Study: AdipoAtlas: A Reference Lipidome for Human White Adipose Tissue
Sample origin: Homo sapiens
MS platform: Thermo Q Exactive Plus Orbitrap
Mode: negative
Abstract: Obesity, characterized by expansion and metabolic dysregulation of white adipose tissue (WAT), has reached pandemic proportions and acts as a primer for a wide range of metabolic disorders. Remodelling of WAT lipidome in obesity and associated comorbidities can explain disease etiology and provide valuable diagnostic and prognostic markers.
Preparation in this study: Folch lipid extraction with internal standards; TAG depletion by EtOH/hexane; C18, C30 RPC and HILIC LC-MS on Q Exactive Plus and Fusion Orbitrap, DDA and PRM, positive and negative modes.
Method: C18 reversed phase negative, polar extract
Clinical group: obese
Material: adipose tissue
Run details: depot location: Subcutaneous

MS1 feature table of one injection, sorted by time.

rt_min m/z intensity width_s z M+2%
13.77 426.848 3.2e4 21 - -
13.78 492.899 7.7e4 101 1 -
13.80 160.976 1.0e5 9 - -
13.80 352.912 8.9e4 102 - -
13.80 370.887 7.9e4 105 - -
13.80 216.937 6.1e4 2 - -
13.80 447.909 5.8e4 96 - -
13.80 382.911 3.1e4 59 - -
13.81 295.954 4.3e4 66 - -
13.81 537.900 3.5e4 77 - -
13.82 621.437 5.7e4 11 - -
13.82 232.764 1.5e5 81 - -
13.82 520.838 3.2e4 49 - -
13.83 142.896 8.0e4 376 - -
13.84 390.892 1.3e5 107 - -
13.86 306.919 4.0e5 110 - -
13.86 238.932 3.7e5 147 - -
13.86 536.884 8.4e4 98 - -
13.86 216.937 6.8e4 14 - -
13.86 385.939 6.4e4 109 - -
13.86 244.888 6.2e4 82 - -
13.86 170.833 4.3e4 57 - -
13.87 102.957 4.3e5 271 - -
13.87 402.885 6.2e4 93 - -
13.87 228.903 5.6e4 72 - -
13.88 446.906 6.4e5 142 - -
13.88 322.904 1.8e5 113 - -
13.88 167.837 3.8e4 56 - -
13.88 172.941 3.2e4 101 - -
13.89 160.976 9.7e4 3 - -
13.89 197.963 8.2e4 64 - -
13.89 311.934 5.7e4 118 - -
13.91 401.925 6.4e4 104 - -
13.91 776.814 3.2e4 76 - -
13.92 526.855 3.4e4 54 - -
13.92 662.842 3.2e4 67 - -
13.93 296.951 5.0e4 120 - -
13.94 308.916 1.4e5 109 - -
13.95 160.976 9.2e4 3 - -
13.95 498.847 4.1e4 64 - -
13.95 531.883 3.8e4 72 - -
13.95 380.923 3.3e4 73 - -
13.95 168.836 3.2e4 55 - -
13.95 568.841 3.0e4 44 - -
13.96 310.931 9.2e5 123 - -
13.96 362.941 4.2e5 223 - -
13.96 129.976 3.4e5 145 - -
13.96 708.826 5.2e4 65 - -
13.98 104.954 1.7e5 152 - -
13.99 230.766 1.4e5 89 - -
13.99 406.880 3.2e4 48 - -
14.00 520.910 4.1e5 105 - -
14.00 510.881 1.6e5 96 - -
14.00 379.922 7.9e4 110 - -
14.00 646.856 5.8e4 93 - -
14.00 580.866 3.7e4 75 - -
14.00 714.844 3.7e4 64 - -
14.01 420.900 3.7e4 63 - -
14.02 148.950 6.5e4 115 - -
14.02 132.870 3.9e4 4 - -
14.04 288.936 1.2e5 148 - -
14.04 451.292 1.0e5 31 - -
14.04 296.890 8.6e4 101 - -
14.04 566.903 7.2e4 78 - -
14.04 358.861 3.9e4 62 - -
14.05 158.978 7.0e5 162 - -
14.05 368.889 2.3e5 109 1 -
14.05 442.894 2.0e5 106 - -
14.05 520.849 7.3e4 96 - -
14.07 216.937 5.1e4 2 - -
14.10 374.906 2.3e5 108 - -
14.10 160.976 9.8e4 7 - -
14.10 400.909 9.2e4 107 - -
14.10 438.874 6.1e4 97 - -
14.10 769.503 3.9e4 20 1 -
14.14 430.928 1.2e5 110 1 -
14.14 160.976 9.8e4 4 - -
14.14 312.875 5.3e4 105 - -
14.14 318.952 3.5e4 103 - -
14.15 363.942 5.6e4 87 - -
14.15 521.913 4.4e4 90 - -
14.20 384.935 7.9e5 152 - -
14.20 302.899 5.2e4 104 - -
14.20 176.900 3.7e4 42 - -
14.21 240.929 1.2e5 102 - -
14.21 170.944 9.2e4 103 - -
14.21 376.903 8.1e4 105 - -
14.21 356.888 3.8e4 103 - -
14.22 452.923 6.3e5 109 - -
14.22 444.891 6.7e4 100 - -
14.22 574.286 4.2e4 11 1 71
14.23 160.976 1.1e5 8 - -
14.25 500.853 4.1e4 72 - -
14.27 216.937 7.5e4 41 - -
14.33 323.909 3.4e4 75 - -
14.34 160.976 1.0e5 2 - -
14.34 604.872 6.2e4 96 - -
14.34 432.865 4.1e4 76 - -
14.35 650.868 1.9e5 96 - -
14.35 712.839 6.4e4 94 - -
14.36 264.934 5.2e4 273 - -
14.36 545.445 3.5e4 10 - -
14.36 595.439 3.1e4 13 - -
14.39 518.416 6.6e5 11 - -
14.39 543.438 6.0e5 13 - -
14.39 640.425 5.9e4 12 1 -
14.39 601.305 4.8e4 8 - -
14.39 553.447 4.1e4 11 - -
14.40 136.862 2.2e5 630 - -
14.40 602.299 5.4e4 9 - -
14.40 780.826 4.3e4 75 - -
14.40 360.974 3.2e4 80 - -
14.41 481.445 3.9e4 11 - -
14.41 551.448 3.3e4 12 - -
14.42 786.843 5.9e4 82 - -
14.42 526.469 4.5e4 8 - -
14.42 594.854 4.5e4 90 - -
14.43 160.976 1.0e5 11 - -
14.43 600.302 8.5e4 11 - -
14.45 544.441 2.0e5 12 - -
14.45 480.441 1.2e5 10 - -
14.45 552.444 1.2e5 12 - -
14.45 718.855 1.2e5 75 1 -
14.45 594.435 8.5e4 11 - -
14.45 243.947 7.5e4 149 - -
14.45 453.926 6.2e4 94 - -
14.45 596.411 5.1e4 12 - -
14.45 734.829 3.4e4 19 - -
14.46 588.898 2.6e5 98 1 6
14.46 519.419 2.1e5 11 1 -
14.46 656.885 1.2e5 92 - -
14.46 724.872 6.6e4 18 - -
14.46 526.427 4.6e4 9 - -
14.46 583.884 4.1e4 92 - -
14.46 792.860 3.6e4 16 - -
14.46 468.896 9.8e4 107 - -
14.46 656.825 4.4e4 78 - -
14.46 672.859 3.5e4 73 - -
14.47 176.923 4.3e4 159 - -
14.47 615.336 3.1e4 12 - -
14.48 582.881 3.4e5 100 - -
14.48 424.911 9.0e4 141 - -
14.48 640.839 7.1e4 81 - -
14.48 189.008 5.5e4 279 - -
14.48 854.830 4.3e4 18 - -
14.48 634.890 4.0e4 85 - -
14.48 625.364 3.1e4 12 - -
14.49 317.951 8.8e4 114 - -
14.49 458.879 8.5e4 104 - -
14.49 628.873 4.4e4 94 - -
14.49 292.987 3.3e4 90 - -
14.50 512.878 5.5e4 100 - -
14.53 552.463 1.1e5 10 1 -
14.55 1207.766 4.8e4 9 1 38
14.55 542.434 3.7e4 8 - -
14.61 819.518 3.7e4 13 - -
14.62 787.522 3.6e5 13 1 11
14.62 855.509 1.9e5 13 1 14
14.62 160.976 1.1e5 13 - -
14.62 923.497 9.8e4 13 1 13
14.62 991.484 6.0e4 11 1 -
14.62 709.506 4.6e4 13 - -
14.62 917.480 4.3e4 10 1 -
14.62 777.493 3.9e4 13 1 -
14.62 845.480 3.4e4 17 1 34
14.62 985.467 3.1e4 12 - -
14.63 693.471 5.1e4 16 1 -
14.63 849.492 3.1e4 12 1 -
14.67 659.510 5.0e4 8 - -
14.77 135.011 4.6e4 89 - -
14.80 160.976 9.9e4 5 - -
14.80 736.525 3.2e4 16 - -
14.81 882.528 1.2e5 16 1 -
14.81 115.021 3.9e4 18 - -
14.81 722.498 3.8e4 15 - -
14.81 1085.486 3.6e4 17 1 -
14.81 1151.705 3.2e4 10 1 -
14.82 950.515 5.8e4 16 - -
14.84 735.521 7.0e4 17 - -
14.84 1018.503 3.6e4 18 - -
14.85 160.976 1.0e5 4 - -
14.86 881.525 2.5e5 19 - -
14.86 803.509 5.2e4 17 1 29
14.86 875.508 5.2e4 13 - -
14.88 134.865 9.7e5 5 - -
14.88 813.537 5.0e5 16 1 10
14.88 653.515 1.4e5 9 1 12
14.88 949.512 1.2e5 20 - -
14.88 685.526 7.1e4 13 1 -
14.88 943.495 4.9e4 17 1 -
14.88 1011.482 3.9e4 15 1 -
14.89 796.521 3.9e4 12 - -
14.92 160.976 9.3e4 6 - -
14.92 795.518 8.0e4 13 - -
14.92 871.496 3.9e4 16 - -
14.94 1017.499 6.1e4 17 - -
14.99 748.513 8.5e4 19 - -
14.99 528.442 6.2e4 6 - -
15.04 545.453 7.2e5 12 1 5
15.04 554.459 2.7e5 11 1 8
